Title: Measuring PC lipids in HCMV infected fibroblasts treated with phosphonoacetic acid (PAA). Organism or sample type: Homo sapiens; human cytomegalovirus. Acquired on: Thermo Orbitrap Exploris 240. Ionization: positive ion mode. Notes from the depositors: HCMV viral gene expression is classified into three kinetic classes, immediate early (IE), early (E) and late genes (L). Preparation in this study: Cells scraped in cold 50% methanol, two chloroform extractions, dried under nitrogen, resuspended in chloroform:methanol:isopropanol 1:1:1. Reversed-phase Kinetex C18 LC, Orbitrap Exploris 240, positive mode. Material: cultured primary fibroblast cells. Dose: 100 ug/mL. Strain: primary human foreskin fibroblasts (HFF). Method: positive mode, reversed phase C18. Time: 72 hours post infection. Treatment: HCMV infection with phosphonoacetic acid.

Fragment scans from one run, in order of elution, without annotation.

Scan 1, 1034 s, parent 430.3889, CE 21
```
60.081|17%
64.977|7%
96.088|4%
105.910|5%
158.964|100%
194.793|6%
202.180|5%
283.048|6%
```

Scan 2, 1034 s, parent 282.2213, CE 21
```
127.899|4%
174.932|4%
189.229|4%
228.986|5%
238.930|4%
274.316|4%
282.222|100%
```

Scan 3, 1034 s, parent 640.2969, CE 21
```
91.072|15%
102.128|100%
102.874|14%
143.830|15%
260.188|16%
366.091|16%
442.665|16%
```

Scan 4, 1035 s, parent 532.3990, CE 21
```
115.010|24%
142.123|100%
205.251|28%
218.878|26%
228.013|27%
265.875|26%
275.059|25%
353.867|25%
```

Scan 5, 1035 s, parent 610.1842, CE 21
```
109.960|11%
188.240|10%
196.114|10%
285.009|12%
299.062|19%
318.087|11%
355.070|91%
441.534|10%
530.880|13%
610.182|100%
```

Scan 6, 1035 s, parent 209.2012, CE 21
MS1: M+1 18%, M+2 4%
```
149.023|4%
167.034|1%
209.201|100%
```

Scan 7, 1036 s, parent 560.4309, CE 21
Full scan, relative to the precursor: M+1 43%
```
158.965|61%
170.154|100%
289.694|48%
434.094|43%
476.400|58%
```

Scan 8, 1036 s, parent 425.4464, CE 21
```
57.197|77%
64.978|100%
67.301|87%
69.551|79%
70.598|90%
82.720|74%
93.136|86%
147.266|85%
292.574|100%
399.328|78%
```

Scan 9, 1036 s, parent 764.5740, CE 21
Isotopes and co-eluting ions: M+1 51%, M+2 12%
```
102.128|100%
764.574|35%
```

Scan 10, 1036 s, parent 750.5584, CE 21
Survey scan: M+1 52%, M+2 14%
```
88.112|100%
750.558|59%
```

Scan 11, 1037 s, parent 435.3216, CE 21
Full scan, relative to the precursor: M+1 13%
```
62.047|27%
128.061|32%
131.001|34%
175.092|31%
180.164|27%
197.924|27%
222.226|35%
314.293|27%
435.326|100%
```

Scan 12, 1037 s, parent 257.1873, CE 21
```
51.991|1%
143.092|1%
170.167|1%
194.009|2%
195.012|2%
196.005|2%
257.187|100%
```

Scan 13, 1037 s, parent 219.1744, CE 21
```
60.923|2%
70.965|2%
134.906|2%
163.998|2%
203.085|10%
219.174|100%
```

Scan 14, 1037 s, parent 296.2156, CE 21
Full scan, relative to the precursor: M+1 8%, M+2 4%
```
125.107|23%
207.186|47%
296.215|100%
```

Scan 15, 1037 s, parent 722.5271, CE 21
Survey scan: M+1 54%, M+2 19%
```
81.066|3%
100.887|2%
305.026|2%
347.215|3%
411.995|3%
495.265|11%
528.572|3%
551.328|27%
566.881|3%
566.952|3%
607.392|35%
663.453|33%
722.527|100%
```

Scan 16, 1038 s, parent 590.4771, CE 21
```
67.020|16%
85.886|16%
101.876|16%
102.128|100%
207.072|14%
251.975|16%
270.894|16%
318.997|16%
527.910|18%
```

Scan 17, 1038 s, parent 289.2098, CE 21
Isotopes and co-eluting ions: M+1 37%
```
84.914|14%
88.112|100%
159.862|14%
216.167|16%
```

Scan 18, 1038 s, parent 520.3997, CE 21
```
190.110|81%
211.872|100%
272.052|90%
375.719|93%
```

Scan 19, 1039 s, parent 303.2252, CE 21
```
88.112|14%
102.128|100%
260.931|9%
```

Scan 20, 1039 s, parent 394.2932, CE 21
```
62.968|37%
78.929|31%
84.094|31%
97.112|42%
115.066|33%
150.027|34%
184.142|33%
209.117|100%
282.101|31%
```

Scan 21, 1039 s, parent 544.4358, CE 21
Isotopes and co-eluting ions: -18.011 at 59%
```
60.965|56%
225.030|61%
227.084|100%
235.226|57%
318.249|53%
```

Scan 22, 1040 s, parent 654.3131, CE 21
```
75.909|17%
81.911|17%
88.112|100%
251.300|17%
376.920|18%
```

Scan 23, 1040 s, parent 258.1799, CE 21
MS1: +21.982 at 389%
```
62.975|3%
194.965|3%
196.005|9%
198.184|4%
258.179|100%
```

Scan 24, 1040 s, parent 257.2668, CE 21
```
104.909|1%
107.053|1%
166.214|1%
194.010|1%
195.013|2%
196.005|1%
257.267|100%
```

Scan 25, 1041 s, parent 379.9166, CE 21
```
88.112|24%
107.967|100%
123.115|25%
162.898|25%
193.894|23%
253.852|26%
258.294|28%
303.107|26%
```

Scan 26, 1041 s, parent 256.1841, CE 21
```
125.107|1%
194.009|4%
256.184|100%
```

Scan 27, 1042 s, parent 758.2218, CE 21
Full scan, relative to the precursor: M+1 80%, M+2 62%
```
149.045|6%
167.056|5%
221.084|5%
239.095|4%
281.051|17%
299.062|30%
341.019|4%
355.071|15%
359.028|17%
415.036|14%
429.088|14%
503.107|8%
588.760|3%
758.221|100%
```

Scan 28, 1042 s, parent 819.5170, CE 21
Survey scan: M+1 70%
```
156.175|100%
205.057|60%
241.989|57%
320.318|58%
458.095|58%
745.065|66%
```

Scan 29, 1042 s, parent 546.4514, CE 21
```
63.896|34%
84.979|35%
156.138|100%
160.984|40%
203.793|36%
256.785|38%
349.117|40%
533.282|41%
```

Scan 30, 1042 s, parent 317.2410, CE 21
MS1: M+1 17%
```
54.977|8%
102.128|100%
124.137|7%
129.888|7%
181.126|7%
```

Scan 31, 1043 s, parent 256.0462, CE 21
```
125.107|10%
194.009|64%
256.046|100%
```

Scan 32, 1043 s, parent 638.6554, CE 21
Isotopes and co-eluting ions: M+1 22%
```
94.935|12%
102.128|100%
103.131|12%
103.990|10%
126.939|9%
203.867|12%
312.063|10%
381.728|11%
390.443|9%
393.154|9%
```

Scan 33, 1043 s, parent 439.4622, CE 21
```
54.182|100%
57.093|82%
58.656|87%
58.687|92%
67.492|88%
68.881|95%
106.967|89%
121.372|100%
```

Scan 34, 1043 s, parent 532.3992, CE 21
```
65.999|19%
142.116|21%
142.122|100%
176.220|19%
230.877|22%
243.144|20%
290.839|22%
```

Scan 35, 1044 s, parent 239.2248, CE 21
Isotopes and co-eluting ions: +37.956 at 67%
```
74.072|8%
74.895|7%
102.128|100%
239.225|11%
```

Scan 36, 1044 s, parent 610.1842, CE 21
```
73.047|15%
74.096|13%
108.868|11%
150.847|12%
178.964|12%
221.084|15%
281.052|14%
281.295|12%
299.061|17%
355.071|76%
521.938|12%
523.103|14%
537.534|17%
610.183|100%
```

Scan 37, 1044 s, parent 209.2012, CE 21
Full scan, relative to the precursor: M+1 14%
```
149.023|4%
167.034|1%
209.201|100%
```

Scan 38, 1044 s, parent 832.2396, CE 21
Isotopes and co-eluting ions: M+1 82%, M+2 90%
```
170.154|9%
190.935|8%
193.238|8%
221.084|10%
228.097|8%
239.095|11%
281.051|9%
299.062|35%
331.169|8%
355.069|60%
358.185|7%
359.029|10%
415.035|8%
832.237|100%
```

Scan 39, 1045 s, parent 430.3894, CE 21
```
60.081|24%
64.977|13%
68.053|5%
74.911|6%
99.062|6%
157.912|5%
158.964|100%
200.133|6%
244.778|6%
303.138|6%
311.294|6%
339.182|5%
360.030|7%
430.390|12%
```

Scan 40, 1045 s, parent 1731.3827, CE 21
```
209.040|94%
226.457|79%
228.322|82%
282.322|90%
312.265|79%
367.300|83%
395.305|82%
421.943|82%
616.738|100%
671.077|83%
775.919|82%
863.349|85%
867.410|90%
```

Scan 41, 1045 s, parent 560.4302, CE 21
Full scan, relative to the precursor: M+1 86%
```
139.829|70%
158.963|78%
170.154|100%
194.877|73%
310.714|60%
342.233|70%
```

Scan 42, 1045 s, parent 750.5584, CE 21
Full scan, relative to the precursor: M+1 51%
```
88.112|100%
750.558|63%
```

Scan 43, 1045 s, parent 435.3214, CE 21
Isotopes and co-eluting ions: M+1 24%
```
54.381|28%
58.609|29%
71.555|26%
92.253|24%
104.384|28%
182.527|29%
435.326|100%
```

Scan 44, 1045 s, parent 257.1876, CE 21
```
64.907|1%
105.119|1%
161.185|1%
194.010|1%
195.013|4%
216.126|1%
257.187|100%
```

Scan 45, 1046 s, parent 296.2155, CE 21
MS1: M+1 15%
```
125.107|23%
207.186|44%
296.216|100%
```

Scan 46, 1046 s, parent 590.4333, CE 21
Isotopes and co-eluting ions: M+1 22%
```
102.128|100%
133.887|13%
153.051|13%
284.866|13%
590.430|29%
```

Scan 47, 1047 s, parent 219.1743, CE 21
```
101.880|2%
112.973|2%
219.174|100%
```

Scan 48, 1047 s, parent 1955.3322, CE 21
```
507.621|77%
1082.692|77%
1226.217|76%
1281.216|82%
1829.262|100%
1916.985|83%
```

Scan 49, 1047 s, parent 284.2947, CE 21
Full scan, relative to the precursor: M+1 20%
```
203.085|1%
284.295|100%
```

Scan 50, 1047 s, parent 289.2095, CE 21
```
55.270|9%
60.684|10%
61.037|10%
88.112|100%
93.558|10%
111.808|9%
114.264|11%
150.342|10%
175.765|10%
187.425|10%
253.976|11%
```

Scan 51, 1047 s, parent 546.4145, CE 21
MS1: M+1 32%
```
65.053|27%
131.155|38%
156.139|100%
192.788|31%
201.068|31%
202.066|49%
239.040|30%
451.380|38%
```

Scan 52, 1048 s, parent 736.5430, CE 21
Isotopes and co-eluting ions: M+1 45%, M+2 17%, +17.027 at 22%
```
105.862|3%
250.822|3%
303.717|3%
320.356|3%
492.177|3%
495.264|6%
551.328|7%
591.514|4%
607.391|13%
663.450|20%
692.683|4%
736.542|100%
```

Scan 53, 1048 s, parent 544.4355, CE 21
```
64.992|68%
144.157|66%
171.855|67%
193.831|91%
297.995|68%
397.332|73%
440.084|100%
444.809|86%
```

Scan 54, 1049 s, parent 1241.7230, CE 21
```
144.908|94%
186.867|85%
190.053|96%
230.281|92%
306.199|96%
341.224|90%
465.999|100%
486.234|92%
580.292|97%
```

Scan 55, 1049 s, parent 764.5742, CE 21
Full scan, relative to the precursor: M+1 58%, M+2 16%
```
102.128|100%
764.574|37%
```

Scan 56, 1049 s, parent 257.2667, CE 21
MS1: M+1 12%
```
58.924|1%
77.975|1%
101.904|1%
125.107|1%
195.013|1%
196.006|2%
197.021|1%
257.267|100%
```

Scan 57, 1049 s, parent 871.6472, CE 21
```
91.048|12%
145.982|16%
209.201|100%
274.311|14%
275.303|12%
871.647|15%
```

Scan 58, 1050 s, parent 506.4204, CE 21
```
80.065|79%
102.128|100%
117.123|87%
133.103|97%
143.137|88%
162.087|89%
```

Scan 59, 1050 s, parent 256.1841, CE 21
```
88.076|1%
125.107|1%
194.009|4%
256.184|100%
```

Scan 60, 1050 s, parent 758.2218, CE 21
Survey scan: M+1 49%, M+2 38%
```
149.045|7%
206.053|4%
221.084|7%
225.043|4%
239.095|7%
281.051|15%
299.062|31%
341.019|6%
355.070|13%
359.029|16%
415.035|14%
429.089|10%
503.108|7%
758.222|100%
```

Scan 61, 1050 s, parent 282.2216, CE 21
```
113.977|4%
126.938|4%
282.222|100%
```

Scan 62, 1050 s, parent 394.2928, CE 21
```
50.933|31%
55.031|30%
58.931|33%
100.025|30%
117.041|30%
149.023|32%
150.027|35%
209.021|30%
209.118|100%
300.908|30%
```

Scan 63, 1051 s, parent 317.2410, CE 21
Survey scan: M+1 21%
```
63.019|11%
63.936|11%
102.128|100%
211.057|10%
220.949|11%
```

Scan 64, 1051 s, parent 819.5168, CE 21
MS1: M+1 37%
```
156.175|100%
169.124|37%
199.040|35%
202.119|40%
211.039|36%
306.353|40%
463.066|35%
617.571|34%
639.773|34%
670.690|34%
```

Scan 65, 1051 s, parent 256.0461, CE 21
```
125.107|9%
194.009|53%
256.046|100%
```

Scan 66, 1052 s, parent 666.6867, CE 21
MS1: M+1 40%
```
91.918|5%
102.128|100%
498.279|7%
565.564|15%
652.038|6%
666.687|18%
```

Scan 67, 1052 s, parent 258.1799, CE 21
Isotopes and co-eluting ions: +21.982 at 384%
```
94.067|3%
131.019|3%
150.981|3%
168.834|3%
196.005|8%
213.114|3%
234.838|3%
258.179|100%
```

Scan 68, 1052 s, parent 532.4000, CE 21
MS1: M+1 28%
```
56.946|33%
90.962|31%
138.984|35%
142.123|100%
166.166|38%
196.818|29%
290.767|32%
496.157|37%
```

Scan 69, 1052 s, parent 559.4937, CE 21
```
64.977|62%
104.070|58%
109.849|61%
118.856|59%
254.139|71%
256.090|57%
485.737|57%
504.593|57%
517.447|100%
```

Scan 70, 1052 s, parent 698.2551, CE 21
```
81.939|34%
102.128|51%
138.972|31%
221.084|37%
221.949|29%
239.096|34%
247.755|29%
283.180|34%
295.104|59%
328.012|27%
391.215|29%
698.257|100%
```

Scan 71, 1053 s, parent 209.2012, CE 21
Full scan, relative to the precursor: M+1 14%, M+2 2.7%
```
149.023|4%
167.034|1%
209.201|100%
```

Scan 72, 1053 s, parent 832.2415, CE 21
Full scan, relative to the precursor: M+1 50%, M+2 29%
```
149.045|7%
221.085|15%
264.268|6%
281.051|9%
299.061|17%
355.070|47%
446.955|8%
744.787|7%
828.667|7%
832.239|100%
```

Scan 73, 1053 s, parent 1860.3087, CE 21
```
152.575|85%
225.119|86%
293.548|90%
302.114|87%
475.958|92%
520.667|90%
591.289|100%
836.559|91%
1228.029|89%
```

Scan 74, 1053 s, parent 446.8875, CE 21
```
103.002|54%
121.084|51%
149.024|80%
174.938|100%
194.818|46%
411.692|49%
```

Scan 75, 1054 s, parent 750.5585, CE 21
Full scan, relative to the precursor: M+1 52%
```
88.112|100%
750.558|52%
```

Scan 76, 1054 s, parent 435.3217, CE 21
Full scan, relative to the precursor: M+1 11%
```
82.874|26%
169.999|29%
284.077|26%
435.326|100%
```

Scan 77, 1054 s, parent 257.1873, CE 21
```
103.014|1%
125.095|1%
139.023|1%
195.013|3%
239.163|1%
257.187|100%
```

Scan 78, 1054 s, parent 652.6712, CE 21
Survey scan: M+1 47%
```
88.112|100%
102.961|7%
327.901|8%
408.891|8%
515.581|9%
652.668|33%
```

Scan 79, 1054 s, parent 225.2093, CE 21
```
88.112|24%
100.112|83%
102.128|100%
```

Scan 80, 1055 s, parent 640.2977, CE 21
```
95.091|13%
102.128|100%
103.131|20%
158.836|17%
207.200|15%
222.224|14%
242.750|14%
283.264|16%
371.727|12%
377.879|12%
633.685|13%
```

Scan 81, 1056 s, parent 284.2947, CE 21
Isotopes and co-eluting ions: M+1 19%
```
284.056|1%
284.295|100%
```

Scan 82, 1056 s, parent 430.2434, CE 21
```
58.974|8%
60.081|33%
64.977|14%
152.091|7%
156.018|7%
158.964|100%
258.324|7%
294.909|7%
381.466|7%
419.071|7%
430.242|66%
```

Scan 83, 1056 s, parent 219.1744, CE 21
```
57.200|3%
58.661|2%
75.858|2%
76.805|2%
79.037|2%
119.191|2%
219.174|100%
```

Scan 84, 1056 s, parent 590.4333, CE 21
```
75.089|12%
102.128|100%
203.963|12%
336.022|13%
496.801|13%
515.512|13%
524.041|11%
590.437|16%
```

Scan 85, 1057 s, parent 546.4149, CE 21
```
156.138|100%
178.910|24%
190.998|25%
209.060|23%
234.952|25%
```

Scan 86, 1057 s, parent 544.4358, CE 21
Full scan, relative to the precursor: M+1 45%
```
64.978|99%
117.869|79%
122.095|94%
167.993|91%
189.970|89%
267.949|100%
274.122|86%
395.730|81%
414.245|87%
505.248|89%
```

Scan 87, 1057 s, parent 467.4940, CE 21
```
128.827|59%
267.010|58%
379.818|56%
408.788|100%
426.796|70%
```

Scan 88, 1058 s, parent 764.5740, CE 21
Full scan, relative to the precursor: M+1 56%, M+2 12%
```
102.128|100%
764.574|36%
```

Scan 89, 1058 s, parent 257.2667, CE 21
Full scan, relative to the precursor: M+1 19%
```
195.013|3%
257.267|100%
```

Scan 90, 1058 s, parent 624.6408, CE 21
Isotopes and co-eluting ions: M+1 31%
```
88.112|100%
175.887|7%
221.085|11%
225.043|9%
239.095|7%
260.992|7%
299.306|11%
327.338|7%
341.666|6%
369.125|9%
537.536|11%
544.533|8%
565.565|23%
624.635|41%
```

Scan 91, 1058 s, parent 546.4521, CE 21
```
65.957|33%
96.062|35%
133.001|32%
134.158|35%
156.138|100%
157.195|34%
180.813|31%
247.725|37%
257.951|40%
426.522|34%
441.500|38%
528.947|45%
```
